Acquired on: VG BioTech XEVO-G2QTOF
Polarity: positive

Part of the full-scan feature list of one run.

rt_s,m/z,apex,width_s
214,432.249,3.3e2,1
214,141.960,3.3e2,2
214,440.113,2.9e2,2
214,492.152,6.7e2,1
214,225.150,4.4e2,1
214,158.003,4.1e2,1
215,227.164,3.6e2,1
215,492.150,4.8e2,1
215,112.018,3.4e2,1
215,141.958,4.1e2,2
216,186.959,5.6e2,1
216,111.024,3.7e2,1
216,128.951,3.1e2,5
216,175.150,2.9e2,1
216,186.956,6.2e2,4
217,211.131,2.9e2,1
218,130.967,5.2e2,5
218,182.985,3.6e2,2
218,392.078,4.2e2,1
218,130.050,3.1e2,2
218,161.080,3.7e2,2
218,112.018,4.2e2,2
218,175.041,3.3e2,2
219,353.112,3.9e2,3
219,355.134,3.5e2,1
219,335.158,3.4e2,1
219,161.076,2.7e2,1
219,325.059,5.1e2,1
219,392.074,2.8e2,1
220,325.048,4.1e2,1
220,158.006,3.7e2,1
220,325.056,5.4e2,1
221,175.148,4.1e2,2
221,520.178,3.0e2,1
221,158.001,2.9e2,1
222,200.093,4.6e2,1
222,355.127,2.8e2,1
222,200.091,3.8e2,2
222,141.959,3.2e2,2
222,112.018,2.9e2,2
222,353.170,3.7e2,0
222,199.988,3.2e2,1
222,354.116,4.0e2,1
223,182.986,3.7e2,0
223,104.034,3.1e2,2
223,186.954,5.9e2,2
223,237.184,2.8e2,1
223,113.964,4.0e2,1
224,225.149,4.4e2,1
225,128.950,2.9e2,1
225,127.040,3.8e2,1
225,444.299,3.0e2,1
225,361.085,3.8e2,2
226,196.066,2.8e2,2
226,231.049,4.8e2,2
226,361.092,4.6e2,2
226,340.160,4.3e2,2
226,158.005,2.9e2,1
226,110.017,3.1e2,1
226,127.038,4.9e2,2
226,575.181,3.8e2,1
226,231.053,4.0e2,1
227,361.089,5.0e2,1
227,575.173,4.0e2,1
227,130.966,5.0e2,2
227,340.162,4.6e2,0
227,158.004,2.8e2,1
228,182.985,3.2e2,2
228,158.000,3.4e2,1
228,315.134,4.6e2,3
229,128.950,2.9e2,1
229,207.064,4.2e2,2
230,112.017,4.0e2,2
230,162.095,3.5e2,1
230,158.003,4.8e2,1
231,425.163,3.2e2,1
231,800.346,2.8e2,1
231,207.068,3.1e2,1
231,310.145,6.0e2,1
231,310.140,4.6e2,1
231,318.142,3.4e2,1
231,169.977,3.1e2,1
231,351.176,2.8e2,1
231,151.075,4.6e2,2
231,369.192,4.2e2,1
231,235.176,3.3e2,1
231,141.958,3.1e2,1
232,189.127,5.5e2,1
232,130.971,2.8e2,2
232,112.015,3.8e2,1
232,318.136,3.1e2,0
232,799.329,3.2e2,1
232,112.018,3.2e2,1
233,199.990,2.7e2,1
233,171.992,2.8e2,0
234,128.951,3.0e2,1
235,141.959,4.6e2,2
236,154.992,3.0e2,3
236,182.985,3.8e2,3
236,112.016,4.5e2,1
237,112.018,5.5e2,1
237,130.967,4.9e2,3
237,128.950,3.3e2,1
237,171.993,2.8e2,3
237,199.989,3.0e2,1
237,171.150,2.8e2,1
238,158.002,4.1e2,0
238,171.996,3.0e2,1
239,182.081,3.3e2,1
239,130.965,5.1e2,1
239,440.118,2.9e2,1
239,421.012,2.8e2,1
240,151.076,4.1e2,2
240,107.086,4.0e2,3
240,205.046,6.6e2,1
240,206.052,6.0e2,2
240,440.112,4.7e2,1
240,149.096,3.9e2,2
240,223.134,5.4e2,1
240,183.137,3.6e2,1
240,189.127,5.7e2,3
240,147.117,4.4e2,3
240,183.140,5.0e2,2
240,189.132,3.9e2,1
240,387.198,3.4e2,1
240,177.046,3.2e2,2
240,167.105,3.5e2,3
240,166.130,3.4e2,1
241,161.080,4.7e2,3
241,177.049,4.2e2,2
241,182.983,3.1e2,1
241,226.151,2.8e2,1
241,145.050,2.8e2,2
241,238.070,3.4e2,1
241,141.962,2.9e2,1
241,223.137,2.8e2,1
241,209.154,3.2e2,2
242,437.078,3.0e2,1
242,182.985,3.0e2,0
242,223.131,4.0e2,1
243,207.065,3.3e2,1
243,171.993,3.0e2,2
243,158.004,5.8e2,0
243,182.986,3.1e2,1
243,225.149,4.7e2,2
243,112.017,4.6e2,1
244,209.154,3.1e2,1
244,189.127,2.8e2,1
244,207.064,2.7e2,1
244,399.123,3.0e2,1
244,369.116,2.7e2,1
245,128.950,4.0e2,3
245,112.019,3.4e2,2
245,111.022,5.5e2,2
245,141.959,4.5e2,3
247,374.148,3.4e2,1
248,169.977,3.1e2,1
248,154.989,2.9e2,1
248,182.983,3.6e2,2
249,175.151,2.8e2,1
249,113.964,2.9e2,4
249,141.962,3.2e2,2
249,347.127,3.4e2,0
249,325.106,3.8e2,1
249,154.990,2.8e2,1
250,141.959,4.6e2,2
250,158.003,4.2e2,3
250,130.969,4.2e2,1
250,209.156,2.9e2,1
250,186.955,4.4e2,1
250,155.070,3.3e2,0
250,347.128,3.0e2,1
250,130.966,6.3e2,2
251,155.073,3.5e2,1
251,112.019,3.4e2,1
251,457.109,4.8e2,3
251,207.138,4.8e2,3
251,436.183,2.9e2,1
252,512.203,4.1e2,3
252,355.115,4.7e2,1
252,112.016,4.5e2,0
252,182.985,2.7e2,2
252,159.965,2.9e2,1
252,353.169,3.6e2,1
253,158.004,3.2e2,2
253,158.001,3.8e2,1
253,112.019,3.5e2,1
253,186.958,5.2e2,2
253,353.173,5.7e2,2
253,130.968,5.0e2,1
253,325.107,3.9e2,3
253,176.044,3.7e2,0
253,436.028,3.7e2,0
253,325.113,3.0e2,1
254,209.153,4.1e2,2
254,350.006,4.1e2,2
254,224.067,2.7e2,2
254,229.972,3.2e2,1
254,342.089,2.7e2,1
254,719.130,3.6e2,1
254,392.053,3.4e2,1
254,339.073,2.8e2,1
254,231.973,2.8e2,1
254,226.079,6.4e2,1
254,436.028,5.1e2,2
254,176.042,4.4e2,1
254,381.049,3.3e2,1
254,545.117,2.8e2,1
254,227.163,2.7e2,0
254,1076.159,4.2e2,1
254,1415.241,5.7e2,1
254,386.156,3.5e2,1
254,342.097,3.0e2,1
255,331.121,4.8e2,1
255,513.104,4.2e2,2
255,386.143,4.1e2,2
255,395.006,3.9e2,1
255,720.129,3.5e2,1
255,342.087,5.6e2,1
255,681.155,4.2e2,2
255,176.044,5.2e2,2
255,384.120,3.2e2,1
255,1045.211,3.2e2,1
255,649.121,4.6e2,1
255,209.156,4.5e2,1
255,703.142,3.7e2,1
255,987.197,3.4e2,1
255,171.149,2.7e2,2
255,339.072,5.5e2,1
255,391.064,3.5e2,3
255,1076.169,6.1e2,2
255,350.012,3.3e2,2
255,736.089,3.0e2,1
255,699.209,3.0e2,1
255,372.131,2.9e2,1
255,436.032,5.5e2,1
255,363.068,5.4e2,2
255,545.133,4.6e2,2
255,513.120,2.8e2,1
255,381.042,2.8e2,3
256,719.119,6.3e2,3
256,1074.158,4.0e2,1
256,380.044,3.7e2,1
256,703.149,2.8e2,1
256,176.040,4.8e2,1
256,342.091,4.0e2,1
256,355.066,3.2e2,1
256,392.044,5.5e2,3
256,147.044,6.2e2,2
256,513.098,4.8e2,1
256,813.154,3.7e2,1
257,179.067,4.0e2,1
257,679.156,6.2e2,1
257,513.111,3.6e2,1
257,465.212,2.8e2,2
257,425.162,6.4e2,2
257,179.071,5.0e2,2
257,335.158,5.9e2,1
257,437.178,2.9e2,1
257,450.207,3.0e2,1
257,450.197,4.7e2,1
257,158.004,3.0e2,2
258,207.136,3.7e2,1
258,186.955,5.1e2,3
258,207.145,2.8e2,1
258,240.096,5.1e2,2
258,573.268,4.0e2,1
258,355.066,3.1e2,1
258,163.039,3.2e2,1
258,573.286,3.1e2,1
258,395.014,4.3e2,0
258,336.163,3.8e2,1
258,436.177,6.4e2,1
258,207.140,4.9e2,2
258,147.046,3.3e2,2
258,734.071,3.3e2,1
259,339.072,6.4e2,4
259,331.119,5.0e2,2
259,457.107,4.3e2,1
259,441.138,4.0e2,1
259,209.078,3.3e2,2
259,229.976,5.5e2,2
259,176.044,3.6e2,1
259,386.146,6.6e2,2
259,513.102,3.4e2,3
259,342.091,2.8e2,1
259,381.038,2.8e2,1
259,141.962,3.6e2,0
259,347.094,3.4e2,1
259,736.086,4.4e2,1
259,397.007,3.3e2,1
260,719.118,5.6e2,2
260,229.979,4.5e2,1
260,372.129,3.8e2,1
260,226.082,3.2e2,2
260,734.077,5.0e2,1
260,518.136,3.6e2,1
260,326.058,3.2e2,1
260,359.116,5.4e2,3
260,341.095,5.8e2,1
260,141.958,3.2e2,2
260,128.951,2.8e2,2
260,735.079,5.5e2,1
260,171.148,2.8e2,3
260,436.034,4.6e2,2
261,517.131,5.2e2,1
261,679.161,4.2e2,1
261,279.098,3.0e2,1
261,158.004,2.9e2,3
261,395.014,3.7e2,1
261,435.030,5.2e2,1
261,182.986,3.9e2,5
261,113.963,2.9e2,1
262,325.053,6.3e2,2
262,305.153,3.5e2,1
262,679.139,3.0e2,1
262,559.202,2.9e2,2
262,159.966,2.8e2,1
262,517.150,2.7e2,1
263,379.052,4.3e2,1
263,225.080,2.8e2,1
263,648.123,4.8e2,1
263,339.071,3.6e2,2
263,379.041,4.5e2,2
263,158.002,4.1e2,1
263,331.116,2.8e2,2
264,469.179,3.4e2,1
264,335.065,2.7e2,1
264,208.074,3.0e2,2
264,130.966,5.1e2,5
264,186.962,4.7e2,1
264,158.003,3.8e2,2
264,128.951,3.4e2,1
264,383.110,3.6e2,1
265,178.037,6.5e2,2
265,114.039,3.5e2,2
265,208.069,3.8e2,2
265,178.034,5.0e2,1
265,469.185,3.2e2,1
265,325.057,3.0e2,1
266,199.990,2.8e2,1
266,469.183,3.9e2,4
266,141.961,3.0e2,3
267,113.964,3.2e2,2
267,191.035,4.2e2,2
267,335.058,4.4e2,1
267,648.137,3.6e2,2
267,340.077,3.9e2,2
267,171.154,2.7e2,1
267,159.966,3.1e2,0
267,279.092,2.8e2,1
268,141.961,4.0e2,1
268,317.053,4.7e2,2
268,335.056,3.1e2,1
268,209.152,4.1e2,1
268,231.053,3.8e2,3
268,597.169,3.1e2,1
268,317.050,4.9e2,1
268,127.041,4.0e2,1
268,371.205,2.7e2,1
268,209.151,4.6e2,1
268,133.102,4.5e2,2
269,130.966,5.6e2,1
269,648.125,4.1e2,2
270,469.178,2.8e2,0
270,191.147,3.5e2,1
270,237.120,4.3e2,1
270,747.321,2.8e2,1
270,207.135,3.6e2,1
270,112.018,3.5e2,2
271,209.157,5.2e2,1
271,747.329,4.6e2,1
271,469.179,3.2e2,1
271,156.967,2.8e2,1
271,231.050,3.3e2,1
271,130.967,5.2e2,2
272,154.990,3.1e2,1
272,207.139,2.9e2,1
272,340.085,2.7e2,1
272,472.164,5.1e2,1
272,648.138,3.0e2,1
272,279.092,2.8e2,1
273,112.018,4.0e2,2
273,141.960,3.5e2,2
274,182.986,4.3e2,3
274,176.111,3.1e2,1
275,647.136,6.1e2,1
275,425.156,3.7e2,1
275,165.127,3.3e2,1
276,128.951,3.8e2,1
276,158.003,4.0e2,2
276,199.993,3.1e2,1
276,231.053,3.4e2,2
276,182.985,3.2e2,1
277,171.994,3.2e2,1
277,543.210,3.1e2,3
277,191.142,4.7e2,1
277,317.051,2.8e2,3
277,199.987,3.1e2,1
277,335.062,5.4e2,2
